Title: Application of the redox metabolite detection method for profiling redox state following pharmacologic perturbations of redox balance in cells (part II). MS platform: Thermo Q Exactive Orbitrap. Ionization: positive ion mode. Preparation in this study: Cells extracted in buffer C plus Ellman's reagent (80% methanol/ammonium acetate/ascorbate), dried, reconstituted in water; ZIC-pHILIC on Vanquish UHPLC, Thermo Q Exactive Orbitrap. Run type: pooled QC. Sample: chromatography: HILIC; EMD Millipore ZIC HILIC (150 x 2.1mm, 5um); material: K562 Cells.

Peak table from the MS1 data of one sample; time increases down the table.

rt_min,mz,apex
1.88,212.212,1.1e5
1.88,219.195,8.4e4
1.92,192.138,1.3e5
1.92,149.013,1.2e5
1.92,209.153,1.2e5
1.92,112.095,1.0e5
1.92,163.098,1.0e5
1.92,118.123,8.8e4
1.95,217.107,1.5e5
1.95,115.964,1.5e5
1.95,620.436,1.4e5
1.95,219.123,1.4e5
1.95,140.082,1.3e5
1.95,96.081,1.3e5
1.95,144.138,1.2e5
1.95,238.199,1.1e5
1.95,236.149,1.1e5
1.95,127.087,1.1e5
1.99,149.060,1.6e5
1.99,482.405,1.5e5
1.99,158.137,1.4e5
1.99,136.087,1.1e5
1.99,358.295,9.3e4
1.99,168.113,8.7e4
1.99,113.071,8.1e4
2.03,122.071,1.7e5
2.03,165.991,1.5e5
2.03,476.306,1.4e5
2.03,476.394,8.7e4
2.03,152.128,8.1e4
2.03,220.133,8.1e4
2.03,465.376,6.7e4
2.03,206.140,5.7e4
2.06,152.118,9.9e4
2.06,300.289,9.0e4
2.06,538.163,7.3e4
2.06,102.091,7.1e4
2.06,207.159,6.6e4
2.06,151.112,6.3e4
2.06,180.982,5.7e4
2.10,289.248,1.6e5
2.10,156.150,8.2e4
2.10,185.184,8.0e4
2.10,837.618,6.4e4
2.10,342.300,6.3e4
2.10,308.170,4.0e4
2.13,324.217,1.1e5
2.13,238.199,6.9e4
2.13,234.134,6.6e4
2.13,265.179,6.0e4
2.13,225.196,5.3e4
2.13,118.123,4.9e4
2.13,223.118,4.1e4
2.17,192.138,9.8e4
2.17,211.200,8.5e4
2.17,142.123,8.5e4
2.17,158.165,8.2e4
2.17,167.093,7.4e4
2.17,137.082,7.3e4
2.17,300.169,7.3e4
2.17,115.095,7.2e4
2.17,172.133,6.7e4
2.17,179.093,6.6e4
2.17,117.091,6.0e4
2.17,429.279,5.9e4
2.17,209.154,5.8e4
2.21,140.118,6.3e4
2.21,193.134,6.0e4
2.21,198.124,4.9e4
2.21,167.107,4.5e4
2.24,180.102,1.4e5
2.24,196.097,8.8e4
2.24,312.228,8.0e4
2.24,103.956,7.4e4
2.24,205.017,5.9e4
2.24,216.124,5.2e4
2.24,202.108,4.6e4
2.24,141.091,4.4e4
2.26,308.206,3.9e4
2.28,227.175,1.2e5
2.28,143.040,1.1e5
2.28,97.991,8.0e4
2.28,454.110,7.5e4
2.28,193.095,7.0e4
2.28,561.473,4.9e4
2.28,172.097,4.7e4
2.28,189.113,4.2e4
2.32,212.149,7.1e4
2.32,172.181,6.1e4
2.32,213.160,5.9e4
2.32,212.106,5.1e4
2.32,182.129,4.7e4
2.35,166.097,7.7e4
2.35,139.050,7.1e4
2.35,228.123,6.5e4
2.35,465.377,6.3e4
2.35,399.347,5.7e4
2.35,179.129,5.2e4
2.35,142.086,4.6e4
2.39,203.183,7.1e4
2.39,459.415,5.2e4
2.39,314.146,5.1e4
2.39,282.221,5.0e4
2.39,400.243,4.7e4
2.39,272.138,4.6e4
2.39,188.948,4.5e4
2.39,173.129,4.0e4
2.39,245.150,3.9e4
2.39,143.107,3.7e4
2.39,169.122,3.7e4
2.39,702.539,3.7e4
2.39,299.137,3.5e4
2.39,175.098,3.4e4
2.42,200.184,6.0e4
2.42,155.107,5.9e4
2.42,253.179,5.4e4
2.42,246.134,5.1e4
2.42,90.091,5.0e4
2.42,208.119,4.5e4
2.42,128.107,4.4e4
2.46,160.076,1.4e5
2.46,156.150,5.9e4
2.46,394.352,5.3e4
2.46,211.169,4.8e4
2.46,214.099,4.5e4
2.50,210.028,4.7e4
2.50,138.066,4.4e4
2.53,211.180,1.4e5
2.53,449.366,1.0e5
2.53,333.334,8.0e4
2.53,185.184,7.4e4
2.53,154.134,5.8e4
2.53,180.113,5.6e4
2.53,238.228,5.5e4
2.53,332.279,5.4e4
2.53,169.002,4.4e4
2.53,123.117,4.3e4
2.53,110.071,4.3e4
2.53,232.119,4.2e4
2.53,117.091,4.0e4
2.53,237.170,3.7e4
2.57,399.347,5.9e4
2.57,265.179,5.9e4
2.57,209.140,5.2e4
2.57,193.134,5.1e4
2.57,712.608,5.0e4
2.57,220.133,4.8e4
2.57,220.119,4.6e4
2.57,357.283,4.5e4
2.57,113.071,4.4e4
2.57,250.188,3.9e4
2.61,492.405,7.0e4
2.61,342.300,5.4e4
2.61,153.091,5.2e4
2.61,139.988,4.5e4
2.61,167.107,4.4e4
2.61,75.093,3.7e4
2.64,252.123,5.4e4
2.64,154.086,5.2e4
2.64,738.623,4.8e4
2.64,225.196,4.8e4
2.64,236.222,4.6e4
2.68,355.063,1.1e5
2.68,465.377,7.8e4
2.68,207.124,7.4e4
2.68,89.060,6.8e4
2.68,100.076,6.6e4
2.68,209.154,5.4e4
2.68,156.991,5.0e4
2.68,611.184,4.8e4
2.68,142.097,4.6e4
2.68,272.138,4.4e4
2.68,546.400,4.4e4
2.68,212.106,4.4e4
2.68,834.598,3.9e4
2.71,130.086,1.6e5
2.71,234.185,8.0e4
2.71,195.088,7.5e4
2.71,238.180,6.4e4
2.71,141.091,5.3e4
2.71,226.159,5.2e4
2.71,208.119,5.1e4
2.71,260.150,4.6e4
2.71,194.129,4.6e4
2.71,141.066,3.5e4
2.75,175.129,1.3e5
2.75,147.092,1.1e5
2.75,432.387,1.1e5
2.75,123.040,8.2e4
2.75,285.181,7.9e4
2.75,150.103,7.6e4
2.75,429.279,7.3e4
2.75,394.352,6.0e4
2.75,170.093,5.7e4
2.75,157.097,4.8e4
2.75,205.145,4.3e4
2.75,150.027,3.9e4
2.79,130.056,1.0e5
2.79,526.431,7.0e4
2.79,212.143,7.0e4
